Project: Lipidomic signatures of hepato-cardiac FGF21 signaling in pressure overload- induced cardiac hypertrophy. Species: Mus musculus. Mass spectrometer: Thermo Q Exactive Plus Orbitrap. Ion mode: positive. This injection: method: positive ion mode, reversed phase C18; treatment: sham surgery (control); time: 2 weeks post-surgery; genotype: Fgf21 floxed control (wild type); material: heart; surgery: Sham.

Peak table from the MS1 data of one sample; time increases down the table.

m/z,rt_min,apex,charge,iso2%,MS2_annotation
1014.9417,17.32,6.9e6,1,-,TG 62:3; C65H120O6 [M+NH4]+
1004.9574,17.32,5.6e6,1,-,
1032.9870,17.32,5.3e6,1,23,
1047.0035,17.32,3.8e6,1,28,
1030.9734,17.32,3.7e6,1,-,
1059.0040,17.32,3.1e6,1,-,
936.8958,17.36,7.4e6,1,-,
976.9275,17.44,5.8e6,1,26,C62H122NO6+
1195.1255,17.45,3.5e6,1,-,
990.9429,17.53,1.0e7,1,25,TG 60:1; C63H120O6 [M+NH4]+
1016.9588,17.53,3.9e6,1,-,
1032.9903,17.53,3.1e6,1,32,
1263.1877,17.69,1.5e7,1,49,
1331.2501,17.90,6.2e6,1,55,
332.3310,18.97,6.6e7,1,3,C23H42N+
360.3621,18.97,2.9e7,1,3,
304.2995,18.97,4.2e6,1,-,
203.2232,19.01,1.4e7,1,-,Spermine; C10H26N4 [M+H]+
